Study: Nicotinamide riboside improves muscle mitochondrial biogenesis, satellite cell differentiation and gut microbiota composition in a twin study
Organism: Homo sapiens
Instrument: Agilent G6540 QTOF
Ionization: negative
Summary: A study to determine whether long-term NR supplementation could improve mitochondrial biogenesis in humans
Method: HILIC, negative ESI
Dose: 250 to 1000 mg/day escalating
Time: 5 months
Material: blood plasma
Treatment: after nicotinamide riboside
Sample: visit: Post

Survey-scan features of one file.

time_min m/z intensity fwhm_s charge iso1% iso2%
0.12 280.991 1.6e3 12 - - -
0.13 937.005 1.3e3 17 - - -
0.16 212.989 1.4e3 7 - - -
0.16 1073.008 1.2e3 6 - - -
0.17 935.014 1.2e3 7 - - -
0.17 223.000 1.1e3 4 - - -
0.19 913.003 1.3e3 17 - - -
0.20 278.989 1.3e3 6 - - -
0.21 236.981 1.6e3 12 - - -
0.21 328.991 1.3e3 3 - - -
0.24 979.003 1.2e3 13 - - -
0.26 997.004 1.2e3 20 - - -
0.27 989.002 1.2e3 19 - - -
0.28 254.991 1.6e3 15 - - -
0.28 252.986 1.6e3 12 - - -
0.28 777.005 1.4e3 6 - - -
0.30 935.004 1.3e3 11 - - -
0.31 963.006 1.2e3 10 - - -
0.35 92.007 1.2e3 18 - - -
0.36 993.005 1.1e3 6 - - -
0.40 1525.297 1.6e3 2 - - -
0.44 1033.007 1.4e3 6 - - -
0.44 1085.008 1.2e3 35 - - -
0.45 917.003 1.6e3 34 - - -
0.45 899.003 1.6e3 43 - - -
0.45 1087.011 1.4e3 9 - - -
0.45 1031.009 1.3e3 40 - - -
0.46 939.007 1.6e3 9 - - -
0.46 943.004 1.5e3 58 - - -
0.46 993.007 1.4e3 13 - - -
0.47 923.007 1.7e3 21 - - -
0.47 887.003 1.7e3 21 - - -
0.47 997.004 1.6e3 6 - - -
0.47 953.004 1.6e3 26 - - -
0.47 935.004 1.6e3 39 - - -
0.47 1001.004 1.5e3 50 - - -
0.47 1059.008 1.3e3 20 - - -
0.48 955.005 1.6e3 51 - - -
0.48 965.006 1.4e3 43 - - -
0.49 979.006 1.5e3 6 - - -
0.49 905.005 1.5e3 53 - - -
0.49 1027.003 1.4e3 20 - - -
0.50 949.008 1.5e3 37 - - -
0.50 1071.012 1.4e3 10 - - -
0.50 653.302 1.4e3 4 - - -
0.51 995.003 1.2e3 27 - - -
0.51 1095.003 1.2e3 52 - - -
0.52 1109.012 1.2e3 10 - - -
0.52 1103.013 1.2e3 11 - - -
0.53 845.010 1.5e3 4 - - -
0.54 939.005 1.6e3 39 - - -
0.55 1043.008 1.3e3 20 - - -
0.56 1075.007 1.2e3 36 - - -
0.58 1101.008 1.2e3 41 - - -
0.60 290.988 1.5e3 4 - - -
0.60 574.991 1.5e3 4 - - -
0.61 92.007 1.2e3 8 - - -
0.63 991.006 1.1e3 24 - - -
0.65 853.003 1.7e3 37 - - -
0.65 859.009 1.6e3 7 - - -
0.65 909.002 1.5e3 21 - - -
0.65 232.986 1.2e3 5 - - -
0.66 222.999 1.6e3 5 - - -
0.66 1044.983 1.2e3 3 - - -
0.68 131.071 1.6e3 4 - - -
0.68 241.008 1.4e3 6 - - -
0.68 999.006 1.3e3 48 - - -
0.68 979.008 1.3e3 10 - - -
0.69 742.538 1.5e3 6 - - -
0.69 975.006 1.4e3 23 - - -
0.70 119.036 1.3e3 44 - - -
0.70 270.983 1.1e3 7 - - -
0.71 929.009 1.2e3 12 - - -
0.71 889.001 1.2e3 15 - - -
0.76 872.558 1.4e3 11 - - -
0.76 204.067 1.2e3 2 - - -
0.81 576.990 1.6e3 8 - - -
0.81 246.984 1.4e3 5 - - -
0.83 968.008 1.2e3 15 - - -
0.85 266.989 1.2e3 9 - - -
0.86 825.006 1.5e3 15 - - -
0.88 865.011 1.4e3 6 - - -
0.88 857.667 1.2e3 2 - - -
0.90 903.003 1.3e3 31 - - -
0.93 857.639 1.6e3 3 - - -
0.93 1099.010 1.2e3 13 - - -
0.98 750.541 1.5e3 2 - - -
0.98 985.009 1.2e3 21 - - -
1.02 799.006 1.5e3 8 - - -
1.02 733.548 1.2e3 4 - - -
1.03 825.005 1.6e3 14 - - -
1.03 717.516 1.6e3 4 - - -
1.03 132.868 1.5e3 4 - - -
1.03 993.004 1.4e3 33 - - -
1.03 961.005 1.4e3 91 - - -
1.03 931.006 1.4e3 41 - - -
1.03 889.002 1.3e3 77 - - -
1.03 1063.007 1.3e3 32 - - -
1.03 1043.005 1.2e3 29 - - -
1.03 1015.003 1.2e3 93 - - -
1.03 949.002 1.2e3 75 - - -
1.04 863.003 1.6e3 59 - - -
1.04 821.004 1.5e3 36 - - -
1.04 813.000 1.5e3 80 - - -
1.04 789.000 1.5e3 87 - - -
1.04 879.002 1.5e3 34 - - -
1.04 909.002 1.5e3 63 - - -
1.04 929.001 1.4e3 18 - - -
1.04 827.005 1.4e3 16 - - -
1.04 865.003 1.3e3 85 - - -
1.04 206.990 1.2e3 28 - - -
1.04 234.999 1.2e3 6 - - -
1.04 146.988 1.2e3 12 - - -
1.05 881.000 1.5e3 45 - - -
1.05 915.006 1.3e3 9 - - -
1.05 895.002 1.3e3 38 - - -
1.05 843.005 1.3e3 2 - - -
1.05 907.009 1.3e3 9 - - -
1.05 1041.008 1.2e3 45 - - -
1.05 1069.007 1.2e3 26 - - -
1.06 923.004 1.3e3 41 - - -
1.08 428.989 1.6e3 4 - - -
1.10 851.002 1.5e3 45 - - -
1.14 827.001 1.4e3 125 - - -
1.15 181.050 1.3e3 6 - - -
1.15 917.008 1.3e3 20 - - -
1.16 683.004 1.5e3 5 - - -
1.16 639.002 1.5e3 4 - - -
1.17 829.003 1.6e3 34 - - -
1.17 935.004 1.2e3 26 - - -
1.18 286.983 1.4e3 5 - - -
1.18 730.991 1.3e3 6 - - -
1.18 946.999 1.2e3 5 - - -
1.18 943.000 1.2e3 10 - - -
1.19 282.999 1.4e3 4 - - -
1.19 941.010 1.2e3 2 - - -
1.21 618.989 1.4e3 3 - - -
1.22 532.299 1.3e3 2 - - -
1.22 921.000 1.2e3 15 - - -
1.23 414.991 1.6e3 12 - - -
1.25 578.302 1.6e3 3 - - -
1.25 266.991 1.2e3 8 - - -
1.26 791.002 1.4e3 41 - - -
1.27 555.000 1.7e3 3 - - -
1.27 701.006 1.6e3 4 - - -
1.28 278.991 1.2e3 6 - - -
1.31 691.004 1.1e3 6 - - -
1.32 869.001 1.4e3 62 - - -
1.33 758.999 1.5e3 97 - - -
1.34 913.002 1.3e3 87 - - -
1.34 1049.640 1.2e3 4 - - -
1.36 290.987 1.7e3 9 - - -
1.36 753.007 1.4e3 6 - - -
1.36 875.005 1.2e3 35 - - -
1.37 843.000 1.4e3 28 - - -
1.38 280.985 1.5e3 5 - - -
1.38 1033.647 1.3e3 2 - - -
1.40 640.990 1.5e3 5 - - -
1.40 290.999 1.4e3 9 - - -
1.40 867.003 1.2e3 64 - - -
1.41 606.301 1.2e3 2 - - -
1.42 582.340 1.6e3 3 - - -
1.42 987.005 1.2e3 54 - - -
1.42 917.001 1.2e3 14 - - -
1.43 526.349 1.6e3 3 - - -
1.43 701.000 1.5e3 15 - - -
1.43 861.001 1.5e3 106 - - -
1.44 330.989 1.6e3 10 - - -
1.44 782.999 1.5e3 42 - - -
1.44 798.999 1.5e3 74 - - -
1.44 885.005 1.4e3 36 - - -
1.44 951.003 1.2e3 106 - - -
1.44 995.004 1.2e3 21 - - -
1.45 278.986 1.4e3 4 - - -
1.45 893.003 1.4e3 43 - - -
1.45 821.002 1.3e3 60 - - -
1.46 811.002 1.6e3 86 - - -
1.46 738.999 1.6e3 59 - - -
1.46 766.999 1.5e3 31 - - -
1.46 824.999 1.5e3 46 - - -
1.47 659.000 1.6e3 24 - - -
1.48 724.999 1.4e3 35 - - -
1.48 969.011 1.2e3 13 - - -
1.49 711.004 1.4e3 4 - - -
1.49 957.004 1.2e3 59 - - -
1.50 546.220 1.3e3 2 - - -
1.51 182.825 1.7e3 2 - - -
1.51 801.001 1.5e3 45 - - -
1.51 80.917 1.4e3 3 - - -
1.51 498.289 1.2e3 2 - - -
1.52 328.989 1.6e3 12 - - -
1.52 915.002 1.2e3 24 - - -
1.52 873.000 1.2e3 21 - - -
1.53 460.990 1.3e3 3 - - -
1.53 857.006 1.2e3 3 - - -
1.53 999.004 1.2e3 73 - - -
1.54 849.003 1.6e3 41 - - -
1.54 941.005 1.2e3 94 - - -
1.56 835.010 1.4e3 4 - - -
1.56 789.005 1.3e3 9 - - -
